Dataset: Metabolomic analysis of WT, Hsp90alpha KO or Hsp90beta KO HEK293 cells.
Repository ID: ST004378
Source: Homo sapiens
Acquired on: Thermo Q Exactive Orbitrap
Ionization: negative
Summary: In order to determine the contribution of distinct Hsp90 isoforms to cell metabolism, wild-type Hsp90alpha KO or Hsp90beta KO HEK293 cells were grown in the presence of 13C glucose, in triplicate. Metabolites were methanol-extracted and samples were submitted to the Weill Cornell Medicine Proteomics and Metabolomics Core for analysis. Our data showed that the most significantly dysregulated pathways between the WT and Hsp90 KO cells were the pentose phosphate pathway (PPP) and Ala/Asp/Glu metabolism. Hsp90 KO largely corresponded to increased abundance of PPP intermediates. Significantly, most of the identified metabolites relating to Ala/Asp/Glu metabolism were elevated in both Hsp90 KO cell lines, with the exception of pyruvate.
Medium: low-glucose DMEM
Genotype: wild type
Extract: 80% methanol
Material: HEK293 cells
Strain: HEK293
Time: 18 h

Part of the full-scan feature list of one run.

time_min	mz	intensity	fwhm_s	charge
0.61	138.020	3.4e6	5	-
1.21	138.020	3.3e6	11	-
1.61	138.020	3.3e6	23	-
1.83	417.322	3.6e6	14	1
1.85	389.291	1.8e6	16	1
1.89	473.218	4.6e5	16	1
1.91	138.020	3.4e6	12	-
1.93	283.264	3.4e6	20	1
1.93	141.017	2.5e6	15	-
1.99	255.233	6.8e6	18	1
2.09	257.176	1.2e6	13	1
2.81	143.108	1.3e6	41	1
3.05	138.020	3.3e6	38	-
3.34	129.056	1.5e7	48	1
3.62	128.035	2.6e6	190	-
3.90	168.067	5.3e6	21	1
4.22	115.040	2.6e6	39	1
4.40	138.020	3.2e6	14	-
4.44	111.020	1.4e6	21	1
4.85	138.020	3.2e6	49	-
4.98	190.054	3.6e6	19	1
5.46	112.052	2.4e6	17	1
5.58	117.056	4.4e5	29	1
5.69	138.020	3.2e6	25	-
5.73	73.029	6.8e5	23	-
5.81	85.029	2.0e6	7	-
5.90	85.029	2.3e6	15	1
5.92	245.078	1.5e6	15	1
5.92	305.099	6.4e5	15	1
5.94	281.054	5.5e5	15	1
5.96	138.020	3.4e6	23	-
6.24	141.017	4.2e6	256	-
6.28	138.020	3.4e6	10	-
6.30	164.072	7.6e6	5	-
6.37	162.023	1.1e6	16	1
6.41	195.044	2.7e6	15	1
6.41	192.034	1.7e6	15	1
6.41	112.986	1.7e6	21	-
6.41	121.029	7.3e5	16	-
6.43	138.020	3.6e6	11	-
6.43	115.040	7.8e5	11	-
6.47	164.072	5.1e7	9	1
6.47	147.045	7.8e5	16	1
6.47	351.132	5.3e5	11	1
6.49	246.075	1.4e6	17	1
6.65	87.009	1.2e6	41	1
6.65	101.024	4.3e5	27	-
6.69	158.118	4.6e5	16	1
6.71	132.012	2.1e6	5	-
6.71	130.082	6.9e5	17	-
6.71	283.164	4.6e5	11	1
6.73	130.092	7.1e5	17	-
6.73	132.091	4.5e5	16	1
6.75	112.986	1.8e6	19	-
6.79	132.012	3.1e6	10	1
6.87	141.017	4.0e6	31	-
6.89	112.986	1.8e6	8	-
6.89	129.056	7.9e5	17	-
6.89	176.093	7.5e5	13	-
6.91	89.024	1.0e6	18	-
6.97	437.214	6.0e6	11	1
6.97	300.106	1.8e6	18	1
6.97	459.196	1.0e6	11	1
6.99	218.103	4.5e7	16	1
7.01	382.109	4.5e5	19	1
7.03	281.099	1.1e6	16	1
7.03	254.080	1.1e6	17	1
7.05	131.091	6.7e6	18	-
7.05	130.091	6.6e5	12	-
7.07	138.020	3.8e6	48	-
7.09	130.087	1.1e8	18	1
7.09	212.090	1.5e6	17	1
7.09	283.164	4.5e5	12	1
7.13	128.035	2.4e6	50	-
7.13	288.076	4.7e5	21	1
7.15	88.040	4.9e5	21	-
7.17	130.051	5.0e6	12	1
7.19	121.029	7.6e5	6	-
7.21	112.986	1.8e6	32	-
7.21	181.072	8.3e5	14	1
7.27	166.018	1.7e6	14	1
7.27	181.051	5.8e5	5	-
7.32	190.072	1.0e6	15	1
7.34	121.029	7.4e5	9	-
7.36	148.044	2.4e6	4	-
7.42	181.051	1.9e6	12	1
7.44	285.086	8.4e5	19	1
7.46	203.083	8.0e6	16	1
7.48	131.091	6.6e5	5	-
7.50	148.044	2.3e7	10	1
7.52	149.047	1.3e6	12	1
7.52	230.047	1.2e6	14	1
7.52	319.077	4.4e5	11	1
7.54	89.024	2.4e6	33	-
7.56	138.020	3.8e6	27	-
7.56	75.009	5.3e5	42	-
7.58	160.061	3.6e6	11	1
7.63	243.062	2.9e6	16	1
7.67	89.024	2.9e7	5	-
7.67	92.034	1.1e7	5	-
